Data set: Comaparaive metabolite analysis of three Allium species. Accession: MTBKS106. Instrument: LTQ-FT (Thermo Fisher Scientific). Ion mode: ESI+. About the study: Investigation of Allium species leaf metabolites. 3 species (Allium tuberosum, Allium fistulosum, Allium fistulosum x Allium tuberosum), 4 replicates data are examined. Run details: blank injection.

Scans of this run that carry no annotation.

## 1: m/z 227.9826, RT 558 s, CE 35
102.0167 / 15
111.0851 / 5
165.1842 / 4
166.1712 / 4
171.8149 / 7
182.2315 / 8
184.1245 / 10
187.0642 / 100
191.0934 / 4
200.2047 / 9
205.0093 / 6
210.0743 / 26
211.1554 / 9
219.9729 / 4

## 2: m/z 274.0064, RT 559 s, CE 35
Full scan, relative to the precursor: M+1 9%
135.0601 / 21
190.1946 / 23
201.0340 / 22
202.0854 / 30
203.2354 / 29
218.1757 / 22
229.8970 / 54
230.9790 / 30
233.0027 / 100
245.8643 / 41
246.8963 / 37
247.8965 / 22
255.1451 / 90
256.1911 / 82

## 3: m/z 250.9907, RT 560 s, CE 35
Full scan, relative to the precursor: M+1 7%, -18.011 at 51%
136.1342 / 4
166.1260 / 5
174.0281 / 5
180.1622 / 3
204.9816 / 3
207.0789 / 5
209.0396 / 7
209.9626 / 11
223.0238 / 11
233.1006 / 45
234.9399 / 100
235.9594 / 5
240.9982 / 2
242.9672 / 8

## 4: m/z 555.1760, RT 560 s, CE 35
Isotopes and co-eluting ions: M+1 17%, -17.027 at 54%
355.1896 / 15
356.1224 / 30
371.1605 / 75
372.0942 / 100
408.7307 / 12
508.7460 / 23
528.5328 / 12
531.8240 / 12
535.0752 / 22
536.5905 / 24
537.4459 / 45
539.6804 / 22
540.7935 / 13
548.3871 / 16

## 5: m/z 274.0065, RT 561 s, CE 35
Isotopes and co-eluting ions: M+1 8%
201.1287 / 21
202.1058 / 48
218.1575 / 51
229.9758 / 46
230.8864 / 45
231.7423 / 44
232.9385 / 82
233.7903 / 18
243.9887 / 13
245.9472 / 60
246.8350 / 60
250.8964 / 14
252.8186 / 18
256.2147 / 100

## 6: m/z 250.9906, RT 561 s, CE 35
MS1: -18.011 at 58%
117.0104 / 3
136.1648 / 5
166.1735 / 5
174.1073 / 5
205.0767 / 6
207.0429 / 4
209.2532 / 7
210.1001 / 8
223.0347 / 9
233.0072 / 55
235.0264 / 100
236.0260 / 3
240.9923 / 3
243.1143 / 12

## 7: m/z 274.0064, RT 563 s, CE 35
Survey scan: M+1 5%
135.0890 / 29
192.1887 / 18
203.1414 / 22
204.1666 / 17
228.1435 / 29
229.8735 / 34
230.8347 / 33
233.0564 / 100
245.9054 / 68
246.8301 / 47
248.0242 / 23
251.0931 / 19
255.2154 / 36
256.1880 / 83

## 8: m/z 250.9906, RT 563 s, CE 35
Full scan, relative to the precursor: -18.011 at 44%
173.1341 / 2
174.0935 / 5
180.1814 / 3
204.9889 / 4
206.9131 / 4
209.0515 / 5
210.0543 / 7
222.9998 / 9
224.2658 / 3
226.8170 / 2
232.9953 / 44
234.9623 / 100
236.0406 / 4
243.1538 / 6

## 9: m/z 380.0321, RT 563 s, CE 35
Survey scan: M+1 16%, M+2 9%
309.9372 / 2
311.9014 / 100

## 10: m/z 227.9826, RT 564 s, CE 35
95.1306 / 5
120.9666 / 7
178.9780 / 4
182.0973 / 7
185.2117 / 5
186.9741 / 100
191.2470 / 12
195.1322 / 6
199.0632 / 6
200.1739 / 15
204.8052 / 12
207.2152 / 7
210.1767 / 12
211.0129 / 5

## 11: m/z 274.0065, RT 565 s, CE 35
149.1749 / 23
175.1004 / 27
199.2195 / 22
201.0418 / 24
217.2325 / 44
227.9650 / 18
230.0420 / 28
231.1268 / 27
233.0729 / 45
245.9557 / 69
246.7999 / 35
255.2435 / 58
256.0424 / 100
264.8917 / 16

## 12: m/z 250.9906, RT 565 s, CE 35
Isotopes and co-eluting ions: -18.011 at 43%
136.1245 / 3
166.1170 / 3
173.0751 / 3
174.0136 / 6
180.2107 / 5
204.9839 / 5
207.1310 / 6
209.2338 / 7
210.1039 / 5
222.9735 / 10
232.9975 / 44
234.9420 / 100
235.9225 / 4
243.1249 / 6

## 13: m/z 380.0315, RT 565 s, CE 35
310.1013 / 2
311.9208 / 100

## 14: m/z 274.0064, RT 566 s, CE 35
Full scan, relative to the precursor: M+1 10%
175.1922 / 22
189.1322 / 20
201.2159 / 29
202.1820 / 25
217.1787 / 39
230.0886 / 18
230.9985 / 23
231.8868 / 19
232.9569 / 74
246.1483 / 47
247.0062 / 63
255.3146 / 100
256.2045 / 66
257.2781 / 32

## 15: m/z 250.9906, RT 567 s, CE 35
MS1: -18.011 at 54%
173.0582 / 2
174.1158 / 4
205.0769 / 5
207.0708 / 4
208.9657 / 6
210.0054 / 7
223.0024 / 11
224.0232 / 4
225.0559 / 2
232.9424 / 42
234.8701 / 100
236.0763 / 3
241.0228 / 2
242.8991 / 6

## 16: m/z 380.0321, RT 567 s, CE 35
310.0135 / 3
311.1671 / 15
311.9612 / 100

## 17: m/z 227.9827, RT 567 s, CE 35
86.0956 / 5
109.1173 / 8
116.0551 / 4
165.0419 / 6
181.9549 / 4
184.1107 / 7
187.0007 / 100
199.0746 / 4
205.0746 / 3
206.8218 / 3
210.1620 / 11
210.9781 / 3
211.9961 / 5
220.1149 / 8

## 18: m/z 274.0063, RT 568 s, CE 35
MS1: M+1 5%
149.1214 / 25
163.1788 / 38
171.1070 / 10
191.2326 / 19
200.0418 / 11
203.1087 / 36
229.9927 / 30
231.0640 / 27
232.9691 / 48
245.8436 / 52
246.7827 / 24
255.2175 / 58
256.0131 / 100
259.1016 / 27

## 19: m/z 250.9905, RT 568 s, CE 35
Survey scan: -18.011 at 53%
136.1808 / 4
173.0388 / 2
174.1188 / 7
180.1659 / 4
204.9949 / 5
207.1243 / 6
208.9630 / 6
209.9812 / 6
222.9292 / 13
233.1033 / 58
234.9036 / 100
235.9662 / 3
241.0773 / 3
243.2253 / 9

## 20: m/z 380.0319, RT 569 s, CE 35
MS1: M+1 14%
310.1129 / 2
311.9353 / 100

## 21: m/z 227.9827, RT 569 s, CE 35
115.9844 / 10
181.7765 / 6
182.8468 / 6
184.0401 / 7
187.0279 / 100
191.1887 / 8
192.1079 / 7
200.0120 / 13
204.8661 / 6
207.0759 / 8
209.1643 / 12
210.0039 / 22
211.1309 / 9
212.9767 / 6

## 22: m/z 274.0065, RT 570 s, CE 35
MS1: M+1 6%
121.0734 / 28
135.1743 / 24
163.0987 / 27
227.9545 / 20
230.0637 / 36
231.0393 / 20
232.1581 / 61
232.9396 / 98
245.8696 / 87
246.9144 / 55
247.8588 / 17
255.2139 / 100
255.9929 / 87
259.2011 / 31

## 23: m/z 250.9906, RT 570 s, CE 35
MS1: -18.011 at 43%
166.1123 / 3
173.1852 / 4
174.1574 / 5
180.1425 / 5
205.0279 / 3
206.9942 / 4
208.9726 / 6
210.0331 / 7
222.9803 / 10
224.1240 / 2
233.1274 / 40
234.9421 / 100
235.9318 / 3
243.1566 / 6

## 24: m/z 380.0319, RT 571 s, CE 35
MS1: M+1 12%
310.0369 / 4
311.1807 / 23
311.9444 / 100

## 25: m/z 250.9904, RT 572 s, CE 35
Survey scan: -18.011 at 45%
116.1352 / 3
136.0986 / 7
166.1621 / 3
174.0096 / 8
180.1222 / 8
205.0701 / 3
207.0206 / 5
208.9510 / 4
210.0149 / 6
222.8935 / 7
233.0478 / 49
235.0052 / 100
236.0041 / 3
242.9407 / 7

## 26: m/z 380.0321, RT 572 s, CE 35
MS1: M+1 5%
309.9285 / 1
311.2839 / 10
311.9753 / 100

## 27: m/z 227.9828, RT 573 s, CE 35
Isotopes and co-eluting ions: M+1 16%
79.0460 / 4
88.0726 / 7
97.0350 / 4
130.1478 / 5
165.1954 / 7
184.0462 / 5
187.0500 / 100
191.2368 / 5
195.0681 / 5
200.1454 / 5
205.1036 / 9
209.2121 / 15
210.1166 / 15
211.9757 / 5

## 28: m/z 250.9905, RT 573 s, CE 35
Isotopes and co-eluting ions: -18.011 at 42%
166.2013 / 3
174.1332 / 6
180.1601 / 3
205.0631 / 4
206.9563 / 5
208.9840 / 8
210.0409 / 6
223.0204 / 10
233.0538 / 43
234.9492 / 100
236.0614 / 2
241.0239 / 2
243.2023 / 10
250.9893 / 4

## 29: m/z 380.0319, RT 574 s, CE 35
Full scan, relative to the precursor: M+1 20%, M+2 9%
310.3397 / 2
311.9171 / 100

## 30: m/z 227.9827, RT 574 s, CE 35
95.1006 / 7
102.1278 / 7
123.0507 / 5
157.1669 / 5
184.0709 / 10
185.0987 / 7
186.9509 / 100
191.0517 / 16
192.1550 / 5
199.9903 / 7
208.2303 / 6
209.2071 / 15
210.1770 / 18
212.1310 / 10

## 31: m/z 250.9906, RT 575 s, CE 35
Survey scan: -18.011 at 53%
117.1270 / 2
166.1328 / 4
174.1235 / 5
180.0791 / 4
205.0333 / 4
207.1413 / 4
208.9005 / 8
210.0324 / 7
222.9916 / 12
224.1137 / 2
233.0415 / 42
234.9980 / 100
236.0829 / 2
243.2540 / 10

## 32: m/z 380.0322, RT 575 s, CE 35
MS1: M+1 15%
310.0505 / 1
311.9138 / 100

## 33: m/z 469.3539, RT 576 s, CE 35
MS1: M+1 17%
339.9380 / 24
396.0790 / 15
410.0095 / 17
422.8756 / 35
424.0152 / 95
424.8965 / 48
427.8666 / 81
441.1483 / 24
441.8310 / 43
450.3959 / 36
452.4413 / 26
453.1011 / 100
453.9706 / 63
454.8423 / 66

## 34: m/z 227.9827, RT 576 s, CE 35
102.0967 / 9
108.9886 / 5
128.1311 / 10
139.1381 / 6
165.1316 / 5
184.0115 / 15
187.0322 / 100
191.1849 / 7
200.1556 / 4
207.2030 / 5
209.2438 / 9
210.1641 / 24
211.0314 / 10
212.1491 / 16

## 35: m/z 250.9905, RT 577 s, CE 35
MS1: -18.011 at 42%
166.2149 / 3
173.0911 / 1
174.1652 / 5
180.2162 / 2
205.1462 / 3
207.1747 / 3
208.9416 / 7
210.0768 / 6
223.0952 / 7
224.1157 / 2
226.8327 / 1
233.0182 / 40
234.9743 / 100
235.9293 / 3

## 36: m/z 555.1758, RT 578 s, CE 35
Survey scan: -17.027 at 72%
355.9923 / 34
370.8529 / 40
371.8647 / 100
408.8085 / 14
499.3428 / 19
506.0649 / 13
508.9009 / 25
513.3088 / 12
519.7307 / 39
534.8112 / 12
535.6669 / 14
536.9236 / 25
539.8250 / 24
543.2558 / 13

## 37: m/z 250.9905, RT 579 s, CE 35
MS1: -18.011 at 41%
117.0903 / 2
165.9846 / 3
173.1497 / 2
174.0970 / 4
180.2298 / 4
204.9597 / 4
207.1364 / 4
209.1562 / 5
210.0432 / 4
222.9406 / 10
232.9753 / 43
234.8834 / 100
235.9243 / 3
241.0499 / 2

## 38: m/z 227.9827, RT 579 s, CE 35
120.0089 / 6
133.0415 / 7
165.1925 / 5
166.1516 / 5
172.0652 / 5
182.1444 / 5
186.8958 / 100
191.2225 / 14
192.1843 / 8
205.1166 / 4
209.2045 / 25
210.1698 / 14
211.0453 / 6
214.1663 / 5

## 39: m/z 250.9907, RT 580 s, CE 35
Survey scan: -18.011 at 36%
136.0845 / 6
166.1358 / 3
174.2135 / 2
180.2069 / 5
205.1736 / 5
207.1226 / 6
209.0542 / 6
209.9958 / 8
223.0588 / 11
225.0606 / 3
232.9744 / 51
234.9188 / 100
236.0136 / 4
243.1974 / 12

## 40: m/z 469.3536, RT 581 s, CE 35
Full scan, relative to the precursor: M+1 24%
324.2247 / 10
377.1406 / 10
395.9550 / 19
409.0290 / 28
421.8803 / 9
422.8638 / 39
424.1004 / 100
428.0047 / 18
448.5417 / 14
451.2245 / 23
451.8901 / 22
453.0044 / 71
453.9832 / 53
454.8922 / 46

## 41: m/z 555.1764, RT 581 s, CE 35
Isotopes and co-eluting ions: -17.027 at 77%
355.2916 / 11
356.1434 / 22
371.0020 / 53
371.8732 / 100
491.0793 / 24
499.3871 / 13
508.6898 / 24
511.1785 / 11
528.8094 / 10
536.2112 / 11
537.3754 / 26
538.1776 / 11
539.7056 / 22
540.5671 / 10

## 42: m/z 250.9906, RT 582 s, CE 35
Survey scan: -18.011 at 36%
136.1170 / 4
166.1624 / 3
172.9669 / 2
174.0037 / 6
180.1306 / 3
205.0261 / 3
207.0835 / 5
209.0476 / 5
210.1538 / 4
222.8628 / 11
233.1055 / 40
234.8975 / 100
242.8348 / 6
243.7628 / 2

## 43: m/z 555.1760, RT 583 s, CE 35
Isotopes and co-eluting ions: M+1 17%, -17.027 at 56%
336.8638 / 11
355.1379 / 10
356.0086 / 14
371.2065 / 18
372.0402 / 100
456.9821 / 16
508.4781 / 21
518.0421 / 12
519.9290 / 33
531.4003 / 17
536.8513 / 18
537.6234 / 15
539.7787 / 32
543.6359 / 12

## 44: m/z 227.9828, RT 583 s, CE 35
93.0839 / 3
109.1404 / 4
165.1918 / 6
182.1211 / 10
184.1934 / 8
187.0054 / 100
191.2473 / 4
195.1884 / 10
198.2156 / 4
199.9432 / 8
210.2357 / 17
211.1305 / 5
211.9439 / 5
214.2494 / 4

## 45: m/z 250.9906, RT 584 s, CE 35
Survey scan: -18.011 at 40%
166.1919 / 4
174.0480 / 5
180.1791 / 4
205.1397 / 4
207.0529 / 3
208.9866 / 6
209.9663 / 6
222.7956 / 11
223.8978 / 2
232.0910 / 3
232.9661 / 53
234.9119 / 100
236.0916 / 4
243.1473 / 8

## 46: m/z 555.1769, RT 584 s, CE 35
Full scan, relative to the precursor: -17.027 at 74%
355.2595 / 11
356.1258 / 17
371.0208 / 48
371.9432 / 100
408.7203 / 10
452.7244 / 15
508.8046 / 18
519.6895 / 22
534.4050 / 13
536.6747 / 11
537.4102 / 16
538.3979 / 11
539.7661 / 19
548.4389 / 10

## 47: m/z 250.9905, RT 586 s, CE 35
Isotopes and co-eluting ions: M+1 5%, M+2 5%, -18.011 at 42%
136.1169 / 3
174.0969 / 4
204.9909 / 4
207.0141 / 5
208.0957 / 2
209.0008 / 5
209.9741 / 3
222.8696 / 8
232.9867 / 43
234.8995 / 100
235.9861 / 2
241.9343 / 2
243.1892 / 5
249.0117 / 2

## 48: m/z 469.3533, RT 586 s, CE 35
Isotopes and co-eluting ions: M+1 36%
310.0737 / 7
394.8712 / 23
396.3390 / 7
414.4638 / 8
422.9725 / 47
423.9953 / 54
428.9863 / 8
440.9651 / 13
441.9079 / 14
444.0720 / 7
450.9554 / 21
453.0643 / 100
454.0498 / 30
454.9588 / 43

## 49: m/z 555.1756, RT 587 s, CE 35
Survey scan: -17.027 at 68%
356.1678 / 28
371.0070 / 45
372.0577 / 100
408.7899 / 21
498.9114 / 13
508.8538 / 29
518.3765 / 12
519.5019 / 11
526.3713 / 14
528.8420 / 14
536.5746 / 12
537.5421 / 18
540.0828 / 13
542.4914 / 17

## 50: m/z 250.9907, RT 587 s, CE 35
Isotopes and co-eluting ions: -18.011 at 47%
136.1507 / 6
166.1144 / 4
174.1441 / 3
180.0915 / 5
205.0956 / 6
207.1165 / 5
209.0919 / 6
210.0770 / 5
223.0944 / 8
223.9733 / 2
232.9065 / 52
234.9225 / 100
236.0550 / 3
243.0339 / 4

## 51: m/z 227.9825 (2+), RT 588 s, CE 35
88.1385 / 11
95.0063 / 7
102.1761 / 7
109.2641 / 6
116.2892 / 6
135.0374 / 7
184.0831 / 7
185.3056 / 5
187.0194 / 100
199.4342 / 10
205.0734 / 7
209.1370 / 13
210.0360 / 15
213.5410 / 6

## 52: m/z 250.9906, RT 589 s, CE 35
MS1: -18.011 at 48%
136.1721 / 5
166.0841 / 3
174.0712 / 6
180.2245 / 4
205.0842 / 4
206.8650 / 6
209.0512 / 5
210.0540 / 6
223.0276 / 7
232.9992 / 47
234.9470 / 100
235.9827 / 3
243.0759 / 5
243.7534 / 2

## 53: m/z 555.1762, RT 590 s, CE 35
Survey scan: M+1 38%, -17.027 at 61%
355.0306 / 11
356.0900 / 22
370.7558 / 36
371.9226 / 100
408.8726 / 25
468.9243 / 10
481.5587 / 9
508.6172 / 12
520.3685 / 12
536.2773 / 18
537.1805 / 20
539.7722 / 18
543.7199 / 9
548.3490 / 11

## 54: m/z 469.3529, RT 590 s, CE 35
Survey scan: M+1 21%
351.2734 / 13
377.2811 / 13
394.8676 / 14
397.8588 / 15
408.9445 / 13
411.0924 / 17
422.8830 / 100
423.9590 / 78
440.1836 / 22
442.0414 / 52
452.0992 / 16
452.9727 / 67
454.1015 / 76
454.9216 / 70

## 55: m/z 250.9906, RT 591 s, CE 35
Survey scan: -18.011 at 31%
172.8302 / 3
174.1756 / 5
180.1913 / 6
205.0726 / 5
207.1777 / 4
209.0796 / 5
209.9423 / 5
223.0013 / 10
227.0529 / 2
233.0216 / 58
235.0047 / 100
236.0117 / 2
240.9496 / 2
243.0946 / 8

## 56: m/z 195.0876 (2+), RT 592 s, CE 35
110.0326 / 1
133.1888 / 1
138.0600 / 100
154.0415 / 2
177.1241 / 3

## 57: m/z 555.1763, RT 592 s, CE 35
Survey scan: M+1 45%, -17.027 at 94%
355.3547 / 11
356.2595 / 13
370.9799 / 56
371.9592 / 100
408.7221 / 22
469.0616 / 9
508.5766 / 11
511.3148 / 11
513.8028 / 10
519.7165 / 29
537.2767 / 21
539.8793 / 13
540.6957 / 10
548.4987 / 16

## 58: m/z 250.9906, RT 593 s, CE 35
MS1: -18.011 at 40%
136.0213 / 4
166.2020 / 3
173.1399 / 3
174.1436 / 5
180.2175 / 3
204.9311 / 5
207.0824 / 6
208.9593 / 6
210.0839 / 5
222.9869 / 12
232.9579 / 53
234.9478 / 100
235.8018 / 3
243.1465 / 8

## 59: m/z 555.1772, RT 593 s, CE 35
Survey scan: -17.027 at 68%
355.2009 / 9
356.2201 / 17
370.9572 / 38
371.9595 / 100
408.9095 / 13
458.3295 / 7
508.7141 / 26
519.8304 / 26
533.0253 / 8
536.4135 / 11
537.0673 / 27
538.1259 / 9
539.5980 / 11
540.6911 / 9

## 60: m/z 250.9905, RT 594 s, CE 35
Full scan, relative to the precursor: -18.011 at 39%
136.0219 / 6
166.2003 / 4
173.1155 / 3
174.1166 / 5
180.1640 / 6
204.9336 / 7
207.0952 / 4
208.9556 / 4
209.9106 / 5
222.9669 / 10
233.0466 / 57
235.0436 / 100
236.1019 / 4
243.0250 / 9

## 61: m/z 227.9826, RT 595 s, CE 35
102.0502 / 14
133.0629 / 6
135.1763 / 7
166.0246 / 9
184.0488 / 5
186.9811 / 100
191.1837 / 8
192.1479 / 8
200.1968 / 15
204.8744 / 9
209.0572 / 10
209.9693 / 11
211.0771 / 7
211.8679 / 7

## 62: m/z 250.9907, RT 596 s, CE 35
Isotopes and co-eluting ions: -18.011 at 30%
136.0625 / 5
174.1416 / 4
180.1569 / 8
204.8273 / 5
207.0965 / 3
209.0481 / 6
210.0094 / 4
222.9621 / 10
233.0789 / 45
234.9657 / 100
235.9335 / 3
240.9359 / 2
242.1479 / 3
243.2328 / 5

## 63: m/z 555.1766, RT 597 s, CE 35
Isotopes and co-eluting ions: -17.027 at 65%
355.9527 / 12
371.0123 / 28
372.0934 / 100
482.1950 / 7
508.6675 / 16
509.9063 / 6
519.8166 / 13
526.6949 / 8
528.2465 / 6
533.3080 / 6
536.8225 / 37
537.5290 / 14
539.4404 / 22
548.3875 / 11

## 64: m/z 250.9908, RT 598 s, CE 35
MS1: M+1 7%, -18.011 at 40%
136.1517 / 4
166.1376 / 2
173.0947 / 2
174.0818 / 7
180.1696 / 3
205.1145 / 4
207.0808 / 5
208.9943 / 5
210.0585 / 5
223.0489 / 7
232.9410 / 51
234.9259 / 100
235.9455 / 3
243.1510 / 4

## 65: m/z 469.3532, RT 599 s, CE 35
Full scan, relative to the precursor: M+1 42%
352.9014 / 19
408.8128 / 28
412.9140 / 44
422.7825 / 59
423.9013 / 88
424.8096 / 16
427.8891 / 30
441.2378 / 16
441.8513 / 32
445.4986 / 14
450.7463 / 23
452.9590 / 51
454.0761 / 100
454.9971 / 30

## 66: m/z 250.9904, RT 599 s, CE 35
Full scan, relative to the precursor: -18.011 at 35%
115.0774 / 1
116.1291 / 1
117.1443 / 1
174.1470 / 3
180.1531 / 3
205.0895 / 4
207.0979 / 3
209.1971 / 6
209.9933 / 4
222.9787 / 12
233.0039 / 59
234.9394 / 100
236.0461 / 5
243.0058 / 6

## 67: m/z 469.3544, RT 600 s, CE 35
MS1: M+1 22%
216.1476 / 10
261.2234 / 11
281.0234 / 11
422.9779 / 93
423.9540 / 74
427.9630 / 54
441.0108 / 12
442.0074 / 22
451.0381 / 30
453.0210 / 100
453.9853 / 91
454.9408 / 51
460.1021 / 14
461.5454 / 26

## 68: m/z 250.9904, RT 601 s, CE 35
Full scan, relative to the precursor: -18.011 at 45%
136.0052 / 7
166.1220 / 4
174.1182 / 8
180.1968 / 3
205.0089 / 5
207.0552 / 7
209.0162 / 5
210.0759 / 5
222.9534 / 8
233.0975 / 45
234.9337 / 100
236.1036 / 2
241.2096 / 3
243.2726 / 7

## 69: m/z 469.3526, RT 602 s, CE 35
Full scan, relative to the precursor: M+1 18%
229.0993 / 13
353.0429 / 13
380.9928 / 14
388.7262 / 15
395.9430 / 14
422.8691 / 74
424.0810 / 100
428.0423 / 23
441.7553 / 26
451.0375 / 22
451.7680 / 30
452.8994 / 47
454.0454 / 73
454.7966 / 14

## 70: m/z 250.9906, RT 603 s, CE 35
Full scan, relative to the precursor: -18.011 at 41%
116.0371 / 2
136.1543 / 4
173.1084 / 3
174.1409 / 7
180.1231 / 3
205.0087 / 5
207.1391 / 4
209.0372 / 5
210.0825 / 5
223.0324 / 8
227.9770 / 2
232.9165 / 53
234.9007 / 100
243.0776 / 3

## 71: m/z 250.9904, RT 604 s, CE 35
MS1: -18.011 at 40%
117.1003 / 2
166.1525 / 2
174.0918 / 3
180.1618 / 4
205.1142 / 3
207.1070 / 5
209.0733 / 4
210.0369 / 7
223.0149 / 13
233.0202 / 59
234.8903 / 100
235.9577 / 3
241.2151 / 2
243.1192 / 10

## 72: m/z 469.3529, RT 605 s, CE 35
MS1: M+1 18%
394.0900 / 13
396.7510 / 12
422.9846 / 97
424.0320 / 100
424.8991 / 16
427.8662 / 72
438.1130 / 20
440.7110 / 18
442.0431 / 21
449.7642 / 12
451.0459 / 35
452.9065 / 77
453.8199 / 44
454.9460 / 61

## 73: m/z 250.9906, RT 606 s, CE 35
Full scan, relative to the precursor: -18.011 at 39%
136.1195 / 5
166.0748 / 3
174.1120 / 6
180.1709 / 4
205.1339 / 6
207.0904 / 5
209.0655 / 3
209.9933 / 5
222.9872 / 9
233.0720 / 54
234.9538 / 100
235.9579 / 3
242.2039 / 3
243.1469 / 5

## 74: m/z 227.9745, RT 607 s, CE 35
102.1389 / 12
121.0519 / 7
156.0809 / 16
158.1747 / 7
165.9523 / 6
171.0779 / 9
185.2182 / 7
187.0544 / 100
191.1892 / 14
200.0579 / 21
204.9802 / 7
209.1955 / 36
209.9985 / 28
211.1394 / 16

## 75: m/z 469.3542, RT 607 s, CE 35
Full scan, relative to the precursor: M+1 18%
382.1789 / 13
396.0073 / 14
422.8871 / 46
423.7707 / 48
424.4581 / 30
425.2519 / 14
427.8950 / 37
441.1200 / 24
441.9183 / 31
450.8949 / 27
453.0351 / 100
453.8752 / 64
454.8699 / 47
457.3201 / 16

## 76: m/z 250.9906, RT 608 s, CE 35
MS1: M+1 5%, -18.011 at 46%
173.0397 / 3
174.1793 / 9
180.1269 / 5
205.0958 / 4
207.0231 / 5
209.0102 / 5
210.0457 / 5
222.9692 / 10
233.0068 / 51
234.9068 / 100
235.9681 / 4
241.0073 / 3
243.1615 / 3
243.9282 / 2

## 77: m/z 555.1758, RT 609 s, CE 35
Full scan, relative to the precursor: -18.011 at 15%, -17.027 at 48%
355.0901 / 21
355.9745 / 25
371.2232 / 30
371.9127 / 100
426.2792 / 15
466.7769 / 17
508.8843 / 24
531.0386 / 14
534.5341 / 17
537.1075 / 36
539.4783 / 23
540.2330 / 15
541.0086 / 10
548.5850 / 16

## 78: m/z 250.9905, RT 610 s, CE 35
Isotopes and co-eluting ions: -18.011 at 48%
136.1540 / 3
172.9632 / 4
174.1364 / 7
180.0846 / 3
195.2267 / 2
204.9940 / 4
207.0057 / 7
209.1159 / 5
210.0385 / 4
223.0413 / 8
232.9795 / 55
234.9011 / 100
235.9771 / 2
242.9194 / 7

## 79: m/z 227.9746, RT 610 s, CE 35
97.1000 / 6
109.0756 / 5
149.1841 / 6
166.1889 / 9
172.1960 / 10
181.9971 / 9
184.1265 / 8
187.0018 / 100
191.1397 / 8
205.0418 / 9
209.0504 / 6
210.1224 / 19
210.9813 / 5
212.0349 / 6

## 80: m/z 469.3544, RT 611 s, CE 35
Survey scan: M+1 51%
323.2864 / 9
377.1613 / 9
396.0076 / 10
422.9813 / 25
424.0344 / 100
426.3352 / 17
427.8759 / 28
440.4418 / 19
441.9039 / 42
450.8716 / 33
452.2127 / 22
452.9806 / 70
453.9767 / 54
454.8600 / 53

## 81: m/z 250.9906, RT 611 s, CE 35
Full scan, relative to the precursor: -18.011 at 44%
166.1398 / 3
174.0997 / 3
180.1636 / 4
205.0093 / 4
207.1350 / 6
208.9655 / 7
210.0276 / 9
223.1030 / 8
228.0242 / 3
233.0045 / 57
234.9406 / 100
236.0119 / 3
241.0217 / 2
243.1610 / 9

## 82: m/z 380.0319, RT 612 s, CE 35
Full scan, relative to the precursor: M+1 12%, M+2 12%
310.1327 / 2
311.9259 / 100

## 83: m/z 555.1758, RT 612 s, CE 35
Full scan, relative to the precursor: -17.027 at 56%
355.1904 / 20
370.9973 / 41
371.9476 / 100
496.2493 / 15
508.7166 / 20
519.9526 / 26
521.0746 / 13
526.5341 / 18
534.4974 / 17
537.3972 / 21
538.4389 / 21
539.7914 / 40
540.7870 / 14
542.8100 / 47

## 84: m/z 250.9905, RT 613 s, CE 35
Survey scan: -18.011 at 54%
166.1241 / 3
174.1542 / 5
180.1073 / 3
204.9599 / 4
206.1511 / 2
207.0131 / 5
208.9943 / 6
209.9716 / 6
222.9805 / 11
224.1430 / 2
232.9983 / 48
234.8802 / 100
235.8265 / 4
243.0120 / 6

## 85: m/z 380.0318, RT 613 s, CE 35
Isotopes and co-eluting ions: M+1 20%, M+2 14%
310.1428 / 2
311.9212 / 100

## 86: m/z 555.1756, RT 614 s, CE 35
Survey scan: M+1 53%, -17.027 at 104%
356.2130 / 11
370.9542 / 27
372.0417 / 100
408.7645 / 8
458.2361 / 11
508.1724 / 10
508.8381 / 11
519.8213 / 30
534.7605 / 12
536.8817 / 10
537.5676 / 16
539.8148 / 24
540.6149 / 17
542.8242 / 12

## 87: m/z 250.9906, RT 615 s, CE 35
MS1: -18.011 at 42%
136.0770 / 5
165.9181 / 2
174.0538 / 5
180.1002 / 2
205.0437 / 2
206.1493 / 2
207.1312 / 4
209.0195 / 7
210.0743 / 2
222.9729 / 10
233.0655 / 46
234.9169 / 100
236.0782 / 3
243.1635 / 9

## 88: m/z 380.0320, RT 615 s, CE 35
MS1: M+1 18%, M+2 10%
311.8881 / 100

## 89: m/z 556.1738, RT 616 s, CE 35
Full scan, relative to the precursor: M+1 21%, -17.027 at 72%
356.9849 / 30
370.9586 / 89
371.9930 / 50
373.0126 / 100
492.8601 / 26
509.5861 / 35
510.2376 / 34
513.0322 / 18
520.7963 / 35
531.8255 / 45
537.9678 / 79
539.0887 / 41
542.8148 / 23
543.5753 / 27

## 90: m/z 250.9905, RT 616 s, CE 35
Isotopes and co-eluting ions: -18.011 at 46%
116.0325 / 3
166.1389 / 3
174.2108 / 5
205.0900 / 4
207.0270 / 3
208.9373 / 8
209.9345 / 5
222.9741 / 12
226.8666 / 2
232.9743 / 54
234.9412 / 100
241.0036 / 3
243.0831 / 6
243.7241 / 4

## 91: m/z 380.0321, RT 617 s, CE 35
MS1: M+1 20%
311.9407 / 100
